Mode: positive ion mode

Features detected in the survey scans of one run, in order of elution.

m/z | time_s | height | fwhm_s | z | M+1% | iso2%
193.928 | 1103 | 2.0e1 | 12 | - | - | -
159.971 | 1103 | 4.4e1 | 8 | - | - | -
241.892 | 1104 | 2.2e1 | 13 | - | - | -
263.866 | 1104 | 2.1e1 | 5 | - | - | -
139.023 | 1104 | 8.0e0 | 4 | - | - | -
306.892 | 1104 | 6.1e0 | 4 | - | - | -
178.998 | 1104 | 5.1e0 | 4 | - | - | -
156.972 | 1105 | 1.3e1 | 5 | - | - | -
338.840 | 1105 | 1.1e1 | 5 | - | - | -
217.863 | 1105 | 1.0e1 | 3 | - | - | -
140.962 | 1106 | 1.7e1 | 7 | - | - | -
135.951 | 1106 | 1.5e1 | 7 | - | - | -
100.938 | 1106 | 1.4e1 | 10 | - | - | -
185.988 | 1106 | 2.8e1 | 5 | - | - | -
146.936 | 1107 | 1.0e1 | 5 | - | - | -
361.803 | 1107 | 5.1e0 | 4 | - | - | -
415.755 | 1107 | 4.1e0 | 6 | - | - | -
363.791 | 1108 | 1.4e1 | 8 | - | - | -
131.936 | 1108 | 9.8e0 | 7 | - | - | -
112.960 | 1108 | 1.4e1 | 9 | - | - | -
102.092 | 1109 | 1.7e1 | 4 | - | - | -
154.967 | 1109 | 1.1e1 | 5 | - | - | -
525.710 | 1110 | 5.1e0 | 4 | - | - | -
187.965 | 1110 | 5.1e0 | 4 | - | - | -
185.993 | 1112 | 1.8e1 | 5 | - | - | -
100.933 | 1112 | 1.2e1 | 4 | - | - | -
160.990 | 1112 | 1.2e1 | 3 | - | - | -
453.801 | 1112 | 9.1e0 | 4 | - | - | -
361.808 | 1112 | 5.1e0 | 4 | - | - | -
118.945 | 1113 | 4.3e1 | 12 | - | - | -
186.960 | 1113 | 3.4e1 | 4 | - | - | -
157.968 | 1113 | 4.1e0 | 3 | - | - | -
140.958 | 1113 | 1.3e1 | 5 | - | - | -
144.959 | 1113 | 1.1e1 | 7 | - | - | -
242.892 | 1113 | 5.1e0 | 3 | - | - | -
128.956 | 1114 | 4.1e1 | 13 | - | - | -
159.968 | 1114 | 2.8e1 | 5 | - | - | -
146.940 | 1114 | 1.6e1 | 3 | - | - | -
155.006 | 1114 | 4.0e1 | 4 | - | - | -
139.028 | 1114 | 5.1e0 | 5 | - | - | -
270.886 | 1114 | 4.1e0 | 4 | - | - | -
157.997 | 1115 | 7.6e0 | 4 | - | - | -
139.965 | 1116 | 3.2e1 | 3 | - | - | -
117.937 | 1116 | 3.4e1 | 7 | - | - | -
182.988 | 1116 | 2.3e1 | 4 | - | - | -
363.833 | 1117 | 4.1e0 | 5 | - | - | -
103.104 | 1117 | 4.1e0 | 4 | - | - | -
102.094 | 1118 | 1.5e1 | 5 | - | - | -
193.923 | 1118 | 1.4e1 | 5 | - | - | -
112.955 | 1118 | 6.1e0 | 4 | - | - | -
220.040 | 1119 | 4.1e0 | 6 | - | - | -
139.971 | 1119 | 3.2e1 | 3 | - | - | -
201.011 | 1119 | 1.7e1 | 4 | - | - | -
128.953 | 1120 | 3.6e1 | 22 | - | - | -
155.008 | 1120 | 2.5e1 | 5 | - | - | -
155.004 | 1120 | 4.1e1 | 8 | - | - | -
262.860 | 1120 | 1.3e1 | 8 | - | - | -
114.967 | 1121 | 2.2e1 | 5 | - | - | -
100.935 | 1121 | 1.4e1 | 9 | - | - | -
146.940 | 1121 | 1.2e1 | 5 | - | - | -
101.968 | 1121 | 1.2e1 | 3 | - | - | -
125.972 | 1121 | 5.1e0 | 3 | - | - | -
146.947 | 1122 | 1.7e1 | 8 | - | - | -
111.025 | 1122 | 8.1e0 | 6 | - | - | -
414.744 | 1122 | 6.8e0 | 3 | - | - | -
126.975 | 1122 | 6.1e0 | 3 | - | - | -
130.969 | 1123 | 2.9e1 | 3 | - | - | -
142.964 | 1123 | 4.4e1 | 11 | - | - | -
139.968 | 1123 | 3.8e1 | 9 | - | - | -
182.979 | 1123 | 2.6e1 | 4 | - | - | -
111.975 | 1123 | 9.1e0 | 3 | - | - | -
160.989 | 1124 | 2.1e1 | 7 | - | - | -
102.096 | 1124 | 1.7e1 | 2 | - | - | -
163.947 | 1124 | 1.4e1 | 5 | - | - | -
186.963 | 1125 | 1.9e1 | 6 | - | - | -
163.938 | 1125 | 1.0e1 | 4 | - | - | -
420.788 | 1125 | 4.1e0 | 3 | - | - | -
160.995 | 1127 | 2.2e1 | 4 | - | - | -
146.941 | 1127 | 1.9e1 | 4 | - | - | -
241.892 | 1127 | 1.4e1 | 5 | - | - | -
287.883 | 1127 | 5.1e0 | 3 | - | - | -
130.967 | 1127 | 2.7e1 | 4 | - | - | -
114.970 | 1128 | 1.1e1 | 5 | - | - | -
184.988 | 1128 | 8.1e0 | 3 | - | - | -
131.935 | 1128 | 6.1e0 | 3 | - | - | -
258.893 | 1129 | 2.3e1 | 5 | - | - | -
182.988 | 1129 | 1.7e1 | 4 | - | - | -
117.938 | 1130 | 3.0e1 | 7 | - | - | -
246.863 | 1130 | 1.7e1 | 8 | - | - | -
130.971 | 1131 | 2.7e1 | 13 | - | - | -
144.966 | 1131 | 1.1e1 | 3 | - | - | -
261.878 | 1131 | 6.1e0 | 3 | - | - | -
142.968 | 1131 | 3.9e1 | 11 | - | - | -
220.043 | 1131 | 8.1e0 | 3 | - | - | -
453.787 | 1132 | 9.1e0 | 5 | - | - | -
101.958 | 1132 | 4.3e0 | 4 | - | - | -
146.945 | 1133 | 1.5e1 | 3 | - | - | -
117.939 | 1134 | 3.4e1 | 5 | - | - | -
186.961 | 1134 | 1.8e1 | 6 | - | - | -
263.869 | 1134 | 1.6e1 | 6 | - | - | -
155.006 | 1135 | 2.8e1 | 10 | - | - | -
112.969 | 1135 | 7.1e0 | 4 | - | - | -
160.992 | 1136 | 2.1e1 | 7 | - | - | -
151.950 | 1136 | 6.1e0 | 4 | - | - | -
114.971 | 1136 | 1.3e1 | 6 | - | - | -
102.951 | 1136 | 5.1e0 | 6 | - | - | -
146.944 | 1137 | 1.8e1 | 5 | - | - | -
147.954 | 1137 | 5.1e0 | 2 | - | - | -
512.827 | 1137 | 4.1e0 | 3 | - | - | -
139.968 | 1138 | 2.9e1 | 10 | - | - | -
143.963 | 1138 | 3.8e1 | 18 | - | - | -
157.034 | 1138 | 5.1e0 | 4 | - | - | -
135.950 | 1139 | 4.4e1 | 23 | - | - | -
145.936 | 1139 | 3.7e1 | 6 | - | - | -
107.953 | 1139 | 2.0e1 | 2 | - | - | -
241.887 | 1139 | 1.2e1 | 5 | - | - | -
174.037 | 1140 | 6.1e0 | 4 | - | - | -
137.962 | 1140 | 6.1e0 | 4 | - | - | -
102.951 | 1140 | 5.1e0 | 6 | - | - | -
297.083 | 1140 | 4.1e0 | 5 | - | - | -
142.966 | 1140 | 3.3e1 | 4 | - | - | -
305.906 | 1141 | 5.1e0 | 6 | - | - | -
242.893 | 1141 | 6.1e0 | 4 | - | - | -
143.962 | 1142 | 3.6e1 | 5 | - | - | -
258.902 | 1142 | 1.3e1 | 4 | - | - | -
453.786 | 1143 | 9.1e0 | 4 | - | - | -
102.095 | 1144 | 1.7e1 | 18 | - | - | -
139.965 | 1144 | 2.2e1 | 4 | - | - | -
201.017 | 1145 | 1.2e1 | 6 | - | - | -
140.958 | 1145 | 8.1e0 | 7 | - | - | -
111.975 | 1145 | 5.5e0 | 5 | - | - | -
160.993 | 1147 | 2.2e1 | 12 | - | - | -
156.014 | 1147 | 1.0e1 | 6 | - | - | -
139.968 | 1148 | 2.1e1 | 3 | - | - | -
102.957 | 1148 | 5.1e0 | 5 | - | - | -
186.960 | 1148 | 2.3e1 | 6 | - | - | -
100.934 | 1150 | 1.9e1 | 7 | - | - | -
163.946 | 1151 | 1.3e1 | 9 | - | - | -
142.971 | 1151 | 2.1e1 | 6 | - | - | -
107.070 | 1151 | 8.1e0 | 2 | - | - | -
183.955 | 1151 | 4.2e0 | 4 | - | - | -
145.932 | 1152 | 3.1e1 | 15 | - | - | -
102.947 | 1152 | 5.1e0 | 5 | - | - | -
140.999 | 1153 | 1.2e1 | 5 | - | - | -
453.794 | 1153 | 7.2e0 | 4 | - | - | -
106.994 | 1153 | 7.1e0 | 3 | - | - | -
185.994 | 1154 | 1.4e1 | 2 | - | - | -
114.974 | 1154 | 1.2e1 | 6 | - | - | -
111.976 | 1154 | 9.1e0 | 6 | - | - | -
154.969 | 1154 | 7.1e0 | 4 | - | - | -
139.023 | 1154 | 1.0e1 | 4 | - | - | -
177.994 | 1154 | 5.1e0 | 4 | - | - | -
163.940 | 1156 | 1.2e1 | 3 | - | - | -
135.948 | 1157 | 3.8e1 | 13 | - | - | -
130.970 | 1157 | 1.7e1 | 6 | - | - | -
258.888 | 1158 | 1.2e1 | 8 | - | - | -
155.002 | 1159 | 3.0e1 | 5 | - | - | -
128.956 | 1159 | 2.8e1 | 8 | - | - | -
117.937 | 1159 | 2.8e1 | 12 | - | - | -
101.970 | 1159 | 6.8e0 | 9 | - | - | -
111.031 | 1159 | 4.7e0 | 5 | - | - | -
143.962 | 1161 | 3.3e1 | 18 | - | - | -
142.965 | 1161 | 3.0e1 | 19 | - | - | -
220.042 | 1161 | 7.3e0 | 4 | - | - | -
107.074 | 1163 | 9.1e0 | 3 | - | - | -
128.953 | 1163 | 2.7e1 | 9 | - | - | -
453.793 | 1163 | 7.1e0 | 5 | - | - | -
164.953 | 1164 | 5.1e0 | 4 | - | - | -
145.933 | 1164 | 3.6e1 | 4 | - | - | -
130.972 | 1164 | 2.4e1 | 8 | - | - | -
246.863 | 1164 | 9.1e0 | 7 | - | - | -
410.803 | 1164 | 4.1e0 | 5 | - | - | -
133.957 | 1165 | 4.1e0 | 4 | - | - | -
114.982 | 1166 | 6.1e0 | 5 | - | - | -
126.962 | 1167 | 4.1e0 | 3 | - | - | -
100.938 | 1167 | 9.6e0 | 3 | - | - | -
220.051 | 1167 | 5.5e0 | 3 | - | - | -
303.892 | 1168 | 9.1e0 | 4 | - | - | -
